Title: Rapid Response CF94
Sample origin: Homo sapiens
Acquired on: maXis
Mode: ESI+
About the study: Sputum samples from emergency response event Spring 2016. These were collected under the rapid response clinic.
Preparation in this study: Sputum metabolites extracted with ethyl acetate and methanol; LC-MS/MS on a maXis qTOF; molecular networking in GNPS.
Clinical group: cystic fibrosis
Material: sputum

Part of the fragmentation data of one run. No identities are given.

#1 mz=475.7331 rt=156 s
129.103|100,
156.075|64,
102.057|63,
217.080|62,
253.129|58,
231.096|51,
233.150|51,
243.131|50,
201.117|50,
112.050|49,
259.090|49,
240.130|48,
245.112|47,
475.728|45

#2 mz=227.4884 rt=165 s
110.072|100,
129.103|45,
183.146|24,
157.108|16,
181.131|13,
138.125|13,
175.143|12,
116.071|12,
130.083|11,
139.126|10,
156.077|10,
111.082|9,
165.082|9,
130.157|9

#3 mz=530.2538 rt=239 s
263.139|100,
166.085|67,
110.069|37,
120.082|35,
229.157|32,
300.165|22,
201.119|22,
159.089|21,
227.174|18,
309.200|18,
329.185|18,
137.042|17,
136.076|16,
202.159|16

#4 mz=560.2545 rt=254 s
159.090|100,
187.085|32,
301.149|32,
120.078|32,
225.120|24,
318.181|17,
141.100|16,
160.095|15,
197.123|15,
217.130|15,
254.155|15,
263.137|15,
167.082|14,
322.182|14

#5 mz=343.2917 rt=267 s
240.232|100,
241.228|21,
155.074|15,
165.172|14,
132.042|14,
209.082|14,
123.086|13,
175.108|13,
183.171|13,
239.919|12,
74.875|12,
109.107|12,
170.969|12,
330.123|11

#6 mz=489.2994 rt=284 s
489.297|100,
470.283|53,
129.102|47,
124.078|42,
96.051|38,
110.074|37,
254.110|37,
470.758|36,
343.194|35,
471.288|35,
342.211|34,
155.136|33,
139.100|32,
314.067|32

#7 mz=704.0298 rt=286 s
184.071|100,
202.082|72,
229.152|70,
644.009|54,
120.081|48,
177.110|40,
174.087|34,
221.131|25,
448.216|25,
166.088|23,
446.266|23,
437.196|22,
349.149|20,
129.069|19

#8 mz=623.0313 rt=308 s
623.030|100,
540.008|56,
365.274|52,
120.081|46,
437.195|32,
333.944|27,
558.016|26,
415.978|24,
158.962|22,
185.173|20,
454.410|20,
104.056|20,
276.152|20,
124.082|19

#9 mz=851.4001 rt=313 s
437.194|100,
438.198|50,
802.040|17,
185.162|16,
294.186|14,
492.282|14,
199.961|13,
371.697|13,
156.041|12,
184.069|12,
189.064|12,
245.119|12,
215.138|12,
301.183|12

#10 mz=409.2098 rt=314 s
172.038|100,
190.046|70,
335.136|16,
173.041|12,
122.059|9,
191.046|9,
185.133|8,
144.043|7,
354.155|7,
262.135|6,
190.086|5,
336.142|5,
128.064|5,
164.107|5

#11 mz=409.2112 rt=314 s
172.037|100,
190.048|48,
335.135|28,
191.056|8,
172.071|7,
353.150|7,
164.105|7,
391.191|7,
173.040|6,
354.144|6,
113.081|5,
152.094|5,
336.137|5,
272.981|5

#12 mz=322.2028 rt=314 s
140.036|100,
133.100|18,
172.042|15,
190.041|15,
177.121|12,
175.077|12,
136.090|11,
242.131|11,
215.088|10,
247.869|10,
225.141|10,
231.134|10,
184.830|10,
142.024|9

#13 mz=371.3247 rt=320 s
268.262|100,
269.267|36,
211.205|13,
267.190|5,
123.115|4,
124.088|4,
147.081|4,
98.985|4,
193.197|4,
133.097|3,
185.839|3,
114.054|3,
356.214|3,
97.859|3

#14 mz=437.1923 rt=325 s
437.190|100,
303.117|17,
323.164|17,
319.208|11,
374.258|10,
211.145|10,
91.053|9,
265.182|9,
365.355|9,
207.086|8,
241.069|8,
391.137|8,
129.064|8,
377.302|8

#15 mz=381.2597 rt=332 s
381.257|100,
171.061|78,
173.079|23,
261.151|18,
107.078|17,
340.229|17,
342.152|15,
319.242|15,
261.116|14,
301.170|14,
168.863|13,
209.119|13,
255.157|13,
338.215|13

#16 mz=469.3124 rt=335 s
469.311|100,
259.115|81,
184.071|33,
260.116|17,
325.271|13,
215.086|12,
171.061|11,
326.338|7,
363.249|7,
148.992|7,
312.084|7,
217.102|7,
261.128|7,
338.222|6

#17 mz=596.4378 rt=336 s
135.118|100,
191.177|62,
133.084|54,
437.194|40,
121.101|36,
177.111|34,
102.056|33,
149.132|30,
239.147|26,
95.084|25,
104.109|23,
195.118|19,
121.122|19,
349.906|19

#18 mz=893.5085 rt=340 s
229.153|100,
230.160|27,
480.306|26,
655.365|15,
104.106|14,
419.087|13,
242.184|12,
549.779|11,
606.464|11,
749.916|11,
438.314|11,
481.314|11,
393.315|11,
625.343|11

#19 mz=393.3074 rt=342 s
268.262|100,
335.300|92,
126.053|33,
336.309|19,
337.309|18,
290.243|15,
264.266|14,
269.263|13,
291.247|11,
181.064|10,
148.037|9,
263.066|9,
154.948|9,
258.040|8

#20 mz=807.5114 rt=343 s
393.307|100,
394.311|32,
184.074|12,
437.198|9,
186.085|7,
243.126|6,
136.071|5,
110.069|5,
394.365|5,
247.137|5,
392.184|5,
185.075|5,
355.293|5,
215.138|5

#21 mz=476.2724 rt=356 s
339.286|100,
337.273|61,
313.272|43,
433.232|34,
434.240|27,
415.214|25,
184.066|21,
133.102|21,
311.249|20,
265.247|19,
123.117|18,
372.295|18,
108.092|16,
335.262|16

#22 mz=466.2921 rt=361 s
325.271|100,
294.280|34,
104.109|24,
327.278|18,
392.254|16,
366.266|16,
293.317|16,
186.097|15,
140.138|15,
143.083|15,
379.200|15,
98.987|14,
437.186|14,
181.982|14

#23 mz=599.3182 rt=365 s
339.285|100,
341.301|98,
342.304|35,
340.289|31,
155.010|25,
184.072|23,
157.136|15,
185.127|14,
340.404|14,
179.073|13,
169.101|13,
135.116|13,
177.116|13,
249.150|13

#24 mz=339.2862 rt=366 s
184.070|100,
236.234|31,
264.271|22,
125.000|21,
185.076|21,
113.007|17,
143.992|15,
133.972|14,
135.113|14,
172.950|13,
165.987|13,
287.077|12,
119.099|12,
121.096|12

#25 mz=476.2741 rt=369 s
339.284|100,
433.235|59,
120.966|46,
313.272|44,
339.326|25,
111.120|23,
165.164|22,
337.301|21,
247.237|21,
135.127|19,
221.115|19,
155.010|19,
236.250|18,
371.267|16

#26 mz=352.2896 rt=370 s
264.266|100,
184.072|100,
265.268|17,
125.001|15,
185.073|9,
256.262|9,
184.028|9,
184.108|6,
262.248|6,
186.072|6,
294.193|5,
230.078|5,
337.320|5,
121.105|4

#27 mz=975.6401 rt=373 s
522.353|100,
184.070|65,
496.340|47,
454.290|43,
523.358|35,
518.322|18,
519.325|18,
455.294|15,
459.250|12,
497.336|11,
498.248|10,
436.285|9,
286.764|9,
520.340|9

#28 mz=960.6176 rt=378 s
480.307|100,
339.286|86,
522.356|41,
462.298|40,
482.360|40,
496.337|31,
481.313|29,
340.291|26,
481.360|20,
483.359|20,
524.293|18,
184.076|16,
544.340|16,
438.299|14

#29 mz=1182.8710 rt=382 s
184.072|100,
703.569|81,
704.578|60,
544.338|28,
705.581|21,
702.567|17,
725.554|17,
706.528|15,
184.101|14,
545.342|14,
480.302|12,
125.003|12,
676.535|12,
462.302|12

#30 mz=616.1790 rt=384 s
616.175|100,
184.075|27,
104.109|25,
133.086|24,
555.375|20,
556.374|20,
475.208|18,
104.052|16,
334.660|16,
124.080|14,
540.385|14,
339.287|14,
352.659|14,
177.110|14
